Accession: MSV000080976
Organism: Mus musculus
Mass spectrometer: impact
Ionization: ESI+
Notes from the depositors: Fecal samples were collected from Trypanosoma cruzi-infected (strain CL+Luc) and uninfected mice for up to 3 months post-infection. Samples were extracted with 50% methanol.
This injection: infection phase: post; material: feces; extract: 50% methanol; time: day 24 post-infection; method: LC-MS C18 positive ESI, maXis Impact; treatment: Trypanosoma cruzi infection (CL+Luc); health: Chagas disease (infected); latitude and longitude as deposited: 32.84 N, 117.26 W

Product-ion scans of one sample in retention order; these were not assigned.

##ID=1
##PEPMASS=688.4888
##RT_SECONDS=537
#m/z|abundance [%]
87.049|35
89.065|21
99.085|25
115.079|42
117.095|100
133.089|24
157.126|53
175.136|75
177.116|18
186.130|20
215.166|18
233.179|33
291.218|18
313.202|39
331.211|44
389.251|89
390.255|18
447.295|83
448.301|20
505.336|77
506.342|20
563.377|56
564.382|18
621.416|46
622.420|22
679.460|40
685.218|28
685.404|22

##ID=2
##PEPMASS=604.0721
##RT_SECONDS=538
#m/z|abundance [%]
87.049|30
99.085|17
103.043|21
115.079|20
117.096|60
133.090|17
157.129|17
175.137|46
233.179|23
313.202|23
319.140|17
319.172|16
331.210|18
371.249|29
377.179|18
389.253|57
391.236|16
403.238|15
432.256|20
447.297|54
448.301|15
461.276|16
505.337|26
563.387|24
600.727|73
601.063|100
601.400|71
601.734|32

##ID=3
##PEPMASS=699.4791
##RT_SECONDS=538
#m/z|abundance [%]
99.084|2
115.079|1
117.095|5
133.092|2
157.107|2
157.125|2
175.137|5
186.129|3
215.151|1
233.179|2
313.201|2
331.212|3
371.240|1
389.253|6
390.258|1
447.292|7
448.298|2
505.334|6
506.335|1
563.377|5
564.378|2
621.417|4
622.422|1
674.442|1
679.458|3
680.470|1
696.467|1
699.478|100

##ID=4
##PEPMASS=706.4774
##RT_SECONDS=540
#m/z|abundance [%]
81.037|12
87.049|19
89.065|28
99.085|28
115.079|22
117.094|52
133.089|35
144.080|15
157.126|20
175.137|40
177.117|30
349.184|21
437.234|12
447.285|19
493.300|12
505.330|16
639.398|13
648.768|18
649.110|16
653.408|15
670.463|29
670.959|15
681.444|14
699.441|15
703.454|35
703.795|37
704.128|18
706.471|100

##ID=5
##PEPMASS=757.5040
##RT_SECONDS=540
#m/z|abundance [%]
87.049|2
99.085|4
108.090|1
115.080|3
117.059|2
117.095|9
157.109|2
157.126|4
175.137|7
186.128|3
233.178|4
331.209|2
389.221|3
389.253|6
447.291|6
448.277|1
467.307|2
505.332|4
563.340|3
563.379|4
564.374|2
621.394|4
679.434|2
728.502|2
728.997|2
737.477|4
738.476|2
757.503|100

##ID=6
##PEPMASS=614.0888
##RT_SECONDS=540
#m/z|abundance [%]
87.048|25
89.064|24
99.084|34
115.079|23
117.094|68
133.090|55
144.080|24
157.127|32
175.137|62
177.114|28
186.128|25
313.202|36
331.207|28
349.190|32
371.238|25
389.251|54
407.224|28
418.255|25
447.291|88
505.334|74
523.316|27
563.374|46
581.350|38
610.733|28
611.063|32
611.390|100
611.892|76
612.392|36

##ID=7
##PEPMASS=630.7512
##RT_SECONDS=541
#m/z|abundance [%]
99.086|6
117.095|14
133.089|6
175.136|11
223.067|13
225.045|7
285.014|11
299.064|16
313.200|10
331.215|7
355.072|28
356.072|13
359.030|6
371.240|6
389.254|17
393.209|10
440.276|6
447.295|19
448.300|6
498.312|7
505.335|14
563.376|11
567.336|7
621.418|11
628.385|14
628.650|7
628.712|12
630.751|100

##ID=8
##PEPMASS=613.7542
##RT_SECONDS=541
#m/z|abundance [%]
87.048|24
99.085|40
115.080|26
117.095|89
133.089|40
157.126|33
175.137|72
177.117|25
186.127|25
233.178|37
313.201|29
349.185|42
371.239|25
389.250|75
407.229|37
447.292|83
448.300|28
465.269|31
476.300|33
505.337|68
534.342|28
563.376|55
581.354|33
610.390|27
610.727|27
611.067|41
611.393|100
611.890|66

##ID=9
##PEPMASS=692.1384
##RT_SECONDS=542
#m/z|abundance [%]
87.049|24
89.063|30
99.084|48
108.090|19
115.080|52
117.095|100
133.090|67
151.088|19
157.127|38
175.136|79
177.116|32
233.179|34
349.184|19
389.251|48
419.262|19
447.289|47
505.329|52
507.315|19
563.378|41
565.355|19
621.418|35
623.407|20
653.413|20
667.421|21
679.460|23
688.786|34
689.117|53
689.449|39

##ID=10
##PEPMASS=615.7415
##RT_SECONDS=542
#m/z|abundance [%]
89.064|3
115.079|3
117.095|11
144.080|4
175.136|8
186.129|3
233.179|5
313.205|5
331.213|7
349.188|7
360.212|4
371.241|4
389.252|13
407.227|4
418.259|3
429.282|4
447.291|13
448.302|4
465.267|3
476.297|5
505.334|15
506.336|4
523.313|4
563.374|8
581.347|4
612.397|4
613.390|4
615.742|100

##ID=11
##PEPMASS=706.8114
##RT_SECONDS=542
#m/z|abundance [%]
89.064|54
99.085|58
115.079|37
117.096|80
133.089|66
144.082|35
157.127|27
166.095|26
175.137|100
177.118|50
233.173|28
349.184|33
375.235|27
389.251|39
447.288|38
491.318|31
505.334|45
623.397|36
637.419|30
648.770|41
649.100|55
667.427|30
670.461|30
679.455|32
681.436|29
699.434|50
703.457|62
703.797|46

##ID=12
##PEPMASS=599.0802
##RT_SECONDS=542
#m/z|abundance [%]
89.065|24
115.080|25
117.095|100
133.089|34
175.137|62
233.175|21
305.157|33
313.201|36
331.211|41
363.199|45
371.239|26
389.254|79
390.257|23
396.246|23
421.240|28
425.267|21
429.280|24
447.295|76
454.290|27
479.292|22
505.339|71
537.324|29
563.379|43
595.374|33
595.629|24
596.055|43
596.390|59
596.721|25

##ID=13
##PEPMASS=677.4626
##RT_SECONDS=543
#m/z|abundance [%]
87.048|31
89.065|33
99.085|48
115.079|30
117.095|100
133.090|88
144.080|25
157.125|43
175.137|73
177.116|38
233.179|45
349.186|26
377.218|24
393.212|24
419.263|33
447.291|33
463.291|35
477.298|26
505.330|24
609.388|27
623.402|23
639.393|23
653.409|24
667.426|35
674.104|61
674.440|74
674.777|44
675.109|28

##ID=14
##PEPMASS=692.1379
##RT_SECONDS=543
#m/z|abundance [%]
87.050|28
89.064|31
99.085|45
115.079|41
117.095|100
133.089|60
157.127|35
166.096|25
175.137|69
177.116|40
197.121|19
233.178|48
313.201|28
389.252|40
447.294|41
477.298|25
479.281|19
505.334|43
507.315|20
563.376|35
621.416|21
679.459|25
680.462|21
681.440|20
684.423|20
688.769|30
689.110|34
689.444|19

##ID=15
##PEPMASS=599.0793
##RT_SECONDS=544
#m/z|abundance [%]
89.065|24
99.085|20
117.095|71
133.090|23
175.136|72
177.116|19
215.148|19
305.159|28
313.200|34
331.213|51
363.201|35
371.245|26
389.253|100
396.245|27
421.245|26
425.265|30
447.296|95
448.295|19
454.284|19
505.337|79
537.324|27
541.353|20
563.379|57
595.365|36
595.724|22
595.886|23
596.058|30
596.386|31

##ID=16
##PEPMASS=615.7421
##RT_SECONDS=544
#m/z|abundance [%]
99.084|5
115.079|6
117.095|12
133.090|6
144.082|3
157.126|3
175.136|9
186.127|3
233.179|5
313.200|5
331.214|7
349.182|5
371.243|5
389.252|15
407.223|4
418.257|5
447.292|13
448.298|3
476.298|5
505.336|11
506.332|4
523.313|4
534.344|4
563.378|7
581.352|6
582.366|3
612.397|3
615.740|100

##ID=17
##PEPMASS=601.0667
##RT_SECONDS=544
#m/z|abundance [%]
87.048|3
99.085|3
115.081|4
117.094|8
133.090|4
157.126|5
175.137|6
233.180|4
305.160|3
313.203|5
331.211|5
363.202|5
371.241|6
389.253|14
396.243|4
421.240|3
425.264|4
447.295|12
448.300|4
454.286|3
479.280|3
505.335|9
512.331|4
563.376|7
595.372|5
596.372|3
598.377|4
601.065|100

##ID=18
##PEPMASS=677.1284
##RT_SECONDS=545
#m/z|abundance [%]
87.047|33
89.063|44
99.084|45
115.078|38
117.095|100
133.089|77
144.081|26
157.125|39
175.138|76
177.117|33
221.139|24
233.177|45
349.188|26
377.217|24
389.250|40
391.231|24
447.293|48
491.314|24
505.331|49
593.391|25
621.420|26
623.398|24
651.426|29
667.424|25
674.107|59
674.204|31
674.442|56
674.774|31

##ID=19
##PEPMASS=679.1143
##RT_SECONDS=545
#m/z|abundance [%]
81.034|3
87.049|3
89.063|4
99.085|5
115.079|3
117.095|9
133.090|9
144.082|4
157.127|4
175.137|7
177.115|5
233.179|3
313.197|3
331.211|3
389.253|7
433.271|3
447.291|7
477.305|4
505.338|5
521.328|3
563.378|5
621.422|4
637.414|3
676.092|4
676.426|4
677.085|5
677.411|8
679.113|100

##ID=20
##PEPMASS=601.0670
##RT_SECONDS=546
#m/z|abundance [%]
89.065|4
115.080|4
117.095|13
133.090|4
157.123|3
175.136|8
186.127|4
233.179|4
313.202|5
331.210|3
363.204|6
367.222|4
389.252|12
390.256|4
421.244|3
425.264|4
445.282|4
447.295|11
448.297|4
454.286|5
483.304|4
505.334|10
506.334|4
537.329|4
563.377|7
570.373|3
595.368|8
601.064|100

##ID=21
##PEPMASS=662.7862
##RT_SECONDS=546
#m/z|abundance [%]
87.049|31
89.064|47
99.085|31
115.079|46
117.095|100
133.089|64
144.082|34
157.125|37
175.136|52
177.115|46
233.179|23
389.251|46
405.252|29
433.271|25
447.293|48
491.312|24
505.334|43
521.331|22
563.378|40
593.389|23
609.378|23
611.356|23
621.417|31
659.431|72
659.701|25
659.767|47
660.106|31
660.442|24

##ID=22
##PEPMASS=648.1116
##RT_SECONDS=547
#m/z|abundance [%]
87.047|18
89.064|22
99.083|23
115.079|32
117.095|53
133.090|45
157.126|24
175.137|36
233.176|15
389.252|22
403.245|13
405.245|18
447.294|22
463.293|16
477.303|17
505.337|20
521.327|18
535.347|14
563.380|24
579.373|16
595.363|18
607.400|14
609.375|13
637.412|14
644.756|64
645.092|100
645.427|48
645.756|19

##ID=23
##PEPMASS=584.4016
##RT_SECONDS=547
#m/z|abundance [%]
99.085|25
117.095|100
133.091|29
175.137|67
177.113|25
233.178|27
255.160|24
299.141|26
313.198|44
331.213|51
371.244|25
377.219|32
389.253|87
432.272|35
435.260|25
445.276|25
447.293|88
461.288|37
490.316|37
493.299|38
505.332|72
551.337|39
563.379|57
581.041|38
581.383|43
581.713|30
582.367|77
582.868|34

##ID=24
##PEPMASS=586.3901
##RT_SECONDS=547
#m/z|abundance [%]
117.094|12
133.090|4
157.125|3
175.140|5
233.177|5
301.159|4
313.202|6
319.173|3
331.211|6
371.240|7
377.217|5
389.256|12
390.258|3
432.272|4
432.773|3
435.253|7
447.294|17
448.294|5
490.314|5
493.304|4
505.334|14
506.333|3
519.332|4
551.341|4
563.374|6
584.377|6
584.625|7
586.389|100

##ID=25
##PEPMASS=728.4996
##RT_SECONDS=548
#m/z|abundance [%]
99.084|2
115.080|2
117.095|7
133.089|1
157.107|3
157.125|2
175.136|4
186.128|3
215.148|2
233.177|3
255.161|1
313.200|2
331.210|2
371.243|2
389.253|6
390.257|1
447.294|8
448.295|1
505.336|6
506.340|2
563.378|6
564.382|1
619.404|1
621.418|4
622.423|2
679.464|4
680.461|2
728.499|100

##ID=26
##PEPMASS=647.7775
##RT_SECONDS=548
#m/z|abundance [%]
89.064|44
99.085|45
115.080|33
117.095|100
133.090|66
151.089|25
157.126|36
175.137|90
177.115|44
233.179|26
363.201|26
371.240|24
389.254|50
393.212|40
405.247|28
447.293|81
449.273|24
491.319|28
505.330|53
509.293|25
563.375|40
595.371|24
621.414|45
637.414|25
639.387|26
644.760|99
645.094|66
645.428|48

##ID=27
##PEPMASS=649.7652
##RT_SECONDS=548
#m/z|abundance [%]
87.049|3
89.065|3
117.095|10
133.089|7
144.080|3
157.125|4
175.137|8
177.117|3
233.178|3
313.203|3
331.210|3
371.242|3
389.254|7
405.249|3
433.277|3
447.294|7
505.331|8
563.371|6
609.391|3
621.419|5
623.400|3
625.381|3
646.736|3
647.077|5
647.415|4
648.060|3
649.764|100

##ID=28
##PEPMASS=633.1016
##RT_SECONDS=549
#m/z|abundance [%]
87.047|30
89.064|36
99.083|34
115.079|29
117.095|52
133.089|41
157.126|28
175.138|57
177.116|28
233.177|25
313.198|20
331.210|20
361.224|20
380.250|22
389.253|32
391.236|29
447.295|40
449.272|22
463.288|20
475.302|21
505.334|39
621.419|25
623.398|21
629.737|24
630.082|100
630.414|98
630.753|61
631.083|24

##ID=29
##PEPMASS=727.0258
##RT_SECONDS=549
#m/z|abundance [%]
87.048|21
99.084|30
115.079|23
117.095|99
133.090|19
157.108|29
157.125|36
175.137|78
177.116|18
186.128|34
233.178|45
291.221|16
313.202|24
331.211|32
371.242|22
389.253|81
447.293|100
448.301|19
503.319|16
505.336|76
506.341|21
563.379|82
564.376|16
621.419|55
622.421|18
679.461|52
680.468|18
725.465|16

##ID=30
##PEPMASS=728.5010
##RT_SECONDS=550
#m/z|abundance [%]
99.084|2
115.079|2
117.095|6
133.090|2
157.108|2
157.126|2
175.137|5
177.117|1
186.128|3
215.150|1
233.178|2
313.201|2
331.214|3
371.241|1
389.254|6
390.255|1
429.285|1
447.294|7
448.298|2
505.337|6
506.337|2
563.377|5
564.381|2
621.419|4
622.424|2
679.462|4
680.469|1
728.500|100

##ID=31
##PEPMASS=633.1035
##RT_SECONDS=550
#m/z|abundance [%]
81.036|27
87.049|44
89.064|47
99.084|36
115.079|39
117.095|100
133.089|44
175.136|91
177.116|49
233.177|36
313.202|30
331.209|29
349.188|28
389.253|64
433.277|31
447.292|89
449.275|36
477.301|26
491.318|31
505.334|70
563.379|50
579.375|29
581.354|31
621.406|31
623.403|29
630.085|69
630.416|74
630.750|56

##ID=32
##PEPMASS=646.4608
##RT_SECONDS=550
#m/z|abundance [%]
89.064|33
117.095|100
133.089|40
157.108|23
157.126|28
175.137|68
177.117|24
233.179|48
313.202|32
331.209|29
371.242|31
389.255|59
393.211|58
447.294|55
451.254|35
469.291|23
498.311|37
503.322|25
505.335|77
506.336|23
563.376|43
620.414|27
621.420|52
625.385|32
643.413|25
644.083|77
644.417|72
644.756|76

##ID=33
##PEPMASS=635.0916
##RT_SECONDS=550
#m/z|abundance [%]
87.049|5
89.064|4
115.079|5
117.095|12
133.091|5
175.137|8
177.116|3
186.128|4
233.176|3
331.207|4
349.186|4
389.251|9
433.282|4
447.292|10
448.295|3
476.299|3
505.337|10
563.372|4
581.352|4
621.419|7
631.908|5
632.064|4
632.155|8
632.407|7
633.052|4
633.158|3
633.390|3
635.088|100

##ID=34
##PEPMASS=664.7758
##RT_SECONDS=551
#m/z|abundance [%]
99.084|5
115.081|5
117.095|20
133.089|9
144.082|6
157.127|7
175.136|13
233.178|7
331.212|6
375.219|7
389.254|16
433.264|7
437.239|8
447.296|19
448.305|5
462.279|7
491.305|11
503.323|5
505.336|16
520.327|8
563.377|14
578.364|5
611.359|7
621.418|12
622.421|5
662.397|8
662.735|8
664.775|100

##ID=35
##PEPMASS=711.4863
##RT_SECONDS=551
#m/z|abundance [%]
87.047|30
89.064|44
99.085|51
115.080|35
117.095|100
133.089|72
144.081|23
151.089|21
157.127|47
175.136|69
177.116|44
233.178|37
363.198|26
393.217|23
435.255|20
447.293|22
449.275|29
521.329|21
623.397|22
651.427|21
667.422|29
681.445|20
695.454|23
708.133|60
708.462|74
708.802|65
709.130|23
709.471|21

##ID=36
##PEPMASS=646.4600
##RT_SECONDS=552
#m/z|abundance [%]
99.084|19
115.079|13
117.095|43
133.090|26
175.136|33
177.116|12
233.178|13
313.204|16
331.214|17
371.240|15
389.254|41
393.210|20
411.246|15
447.295|47
469.293|16
498.310|13
505.336|31
509.297|14
563.378|26
567.339|15
585.378|13
620.413|14
621.416|27
625.380|24
643.407|17
644.083|71
644.420|100
644.758|59

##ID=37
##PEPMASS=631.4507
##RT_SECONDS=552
#m/z|abundance [%]
87.049|19
89.063|20
99.085|24
115.080|37
117.095|98
133.090|47
157.125|23
175.137|75
177.115|25
233.179|40
313.200|27
331.211|45
349.188|39
375.240|19
389.254|78
407.230|34
447.291|100
465.270|32
476.300|29
505.336|92
506.344|21
523.311|23
563.376|63
581.352|26
621.415|41
622.419|25
629.412|50
629.746|59

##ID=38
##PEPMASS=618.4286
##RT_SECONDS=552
#m/z|abundance [%]
87.049|38
89.063|33
99.083|38
115.078|41
117.094|91
133.089|60
157.127|52
175.137|98
177.116|50
186.128|41
233.177|38
305.163|28
313.202|48
331.210|35
363.205|43
389.253|73
433.277|37
447.294|100
491.320|28
505.337|82
537.321|39
563.375|53
595.369|42
615.074|30
615.408|80
615.745|81
616.074|43
616.411|34

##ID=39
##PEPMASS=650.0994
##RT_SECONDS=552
#m/z|abundance [%]
89.065|6
115.079|6
117.095|16
133.090|6
175.136|9
177.115|5
233.178|5
313.202|6
331.210|6
371.239|6
382.229|5
389.255|15
393.213|13
440.268|5
447.295|21
448.299|7
469.293|6
498.313|8
505.333|15
509.292|5
556.357|5
563.375|13
621.423|8
625.383|9
647.730|11
648.065|9
648.425|9
650.099|100

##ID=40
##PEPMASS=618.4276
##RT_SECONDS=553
#m/z|abundance [%]
89.064|22
99.085|36
115.079|34
117.095|95
133.089|44
157.125|29
175.137|54
177.116|24
233.180|41
305.162|23
313.204|38
331.211|26
363.202|31
371.241|22
389.254|81
396.246|30
421.247|34
425.263|33
433.280|21
447.295|100
483.308|27
505.337|63
506.342|23
512.322|21
563.378|65
595.369|31
615.409|52
615.743|44

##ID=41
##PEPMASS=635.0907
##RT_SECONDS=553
#m/z|abundance [%]
87.048|3
99.085|3
115.080|3
117.095|9
133.089|5
175.137|8
177.117|3
233.178|4
313.200|3
331.210|6
349.187|5
371.245|3
389.249|10
407.225|3
409.264|3
418.256|4
447.293|12
448.301|4
476.301|3
505.335|10
523.312|3
563.375|10
581.351|4
621.420|7
632.415|3
633.058|3
633.385|3
635.089|100

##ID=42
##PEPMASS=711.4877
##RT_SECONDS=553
#m/z|abundance [%]
87.049|30
89.064|26
99.084|35
115.080|54
117.095|100
133.090|70
144.081|25
157.126|46
175.137|79
177.117|50
233.178|45
375.238|20
389.251|24
447.291|31
505.329|31
507.311|21
535.336|24
563.379|31
593.382|23
623.397|20
651.431|21
681.442|21
695.455|27
707.791|23
708.133|41
708.467|51
708.801|29
709.464|26

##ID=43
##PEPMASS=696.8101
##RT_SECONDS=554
#m/z|abundance [%]
87.048|32
89.064|48
99.085|60
115.079|51
117.095|98
133.091|85
157.127|36
175.137|100
177.116|57
233.177|51
389.249|38
393.213|35
419.264|27
435.261|29
447.296|28
507.319|27
535.347|26
579.373|26
593.388|30
639.394|26
667.420|39
683.429|32
693.452|70
693.790|95
694.123|69
694.459|45

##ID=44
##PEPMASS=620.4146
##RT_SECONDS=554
#m/z|abundance [%]
99.085|4
115.079|3
117.096|6
133.092|4
175.137|8
233.179|3
305.163|3
313.202|5
331.213|5
363.201|4
367.224|3
371.246|3
389.253|9
390.257|3
396.243|4
421.245|4
425.261|3
447.294|13
479.284|3
483.806|2
505.336|8
512.327|2
537.326|3
563.378|6
564.386|3
595.368|5
617.394|2
620.413|100

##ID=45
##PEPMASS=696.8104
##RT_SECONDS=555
#m/z|abundance [%]
87.049|29
89.063|40
99.085|34
115.080|54
117.095|100
133.090|90
157.127|44
166.094|26
175.137|84
177.116|47
233.177|32
389.251|34
405.250|27
432.272|29
447.291|45
477.304|26
505.335|31
521.332|27
535.343|27
563.377|27
593.389|28
639.398|27
679.461|26
681.441|30
693.455|66
693.792|88
694.122|48
694.455|41

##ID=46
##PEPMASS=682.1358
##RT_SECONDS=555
#m/z|abundance [%]
87.049|20
89.065|26
99.085|23
115.080|23
117.095|56
133.091|48
157.127|26
175.137|42
177.118|26
233.178|21
389.247|18
435.259|20
449.277|19
477.305|21
505.325|18
565.359|18
593.388|18
609.383|19
621.424|19
623.397|24
639.396|19
667.425|25
678.780|64
679.113|100
679.449|73
679.779|35
680.115|18
680.459|22

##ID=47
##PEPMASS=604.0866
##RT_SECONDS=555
#m/z|abundance [%]
89.064|22
117.095|86
133.091|50
157.127|20
175.136|54
233.178|30
313.201|31
319.172|26
331.213|30
371.244|24
377.219|37
389.253|66
390.254|19
403.250|20
432.272|29
435.260|38
447.297|100
448.295|20
461.291|30
505.339|51
506.336|27
519.331|21
549.366|21
551.341|23
563.376|48
600.735|21
601.064|41
601.399|31

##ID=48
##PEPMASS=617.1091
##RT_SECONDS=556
#m/z|abundance [%]
89.065|23
99.084|19
117.095|69
133.090|25
157.127|19
175.137|34
233.178|31
305.159|21
313.203|25
331.213|26
363.200|35
371.246|23
389.253|66
396.247|24
421.241|26
425.262|19
447.295|73
454.288|23
479.287|20
483.309|19
505.338|56
512.331|21
537.325|26
563.380|38
595.371|36
614.735|93
615.071|100
615.404|98

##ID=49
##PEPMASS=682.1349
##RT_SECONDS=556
#m/z|abundance [%]
87.049|25
89.064|38
99.085|49
115.080|47
117.095|100
133.090|74
144.081|27
157.125|41
175.137|54
177.116|45
233.177|36
389.251|28
419.263|26
447.291|29
463.290|28
477.303|23
505.335|33
563.368|35
565.356|22
593.385|26
621.417|22
637.412|26
651.430|28
667.428|24
678.781|64
679.113|87
679.454|87
679.785|33

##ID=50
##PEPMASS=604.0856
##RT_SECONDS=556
#m/z|abundance [%]
87.048|26
99.085|24
115.080|38
117.095|91
133.091|37
157.124|30
175.138|59
177.117|24
186.128|25
233.179|35
313.201|42
319.176|33
331.213|47
380.248|32
389.253|90
390.254|24
432.273|40
435.258|43
447.296|100
461.290|23
493.301|27
505.335|77
506.344|24
519.340|23
563.378|52
600.725|27
601.062|29
601.399|26

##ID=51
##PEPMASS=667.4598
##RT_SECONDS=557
#m/z|abundance [%]
87.048|19
89.064|14
99.085|18
115.078|17
117.095|35
133.089|39
157.127|17
175.137|35
177.116|14
233.178|19
347.209|13
389.252|18
405.246|12
419.262|15
439.281|15
447.286|14
449.276|14
463.290|15
477.305|14
579.373|15
593.388|15
621.421|16
623.402|13
664.104|62
664.441|100
664.775|53
665.113|24
665.443|20
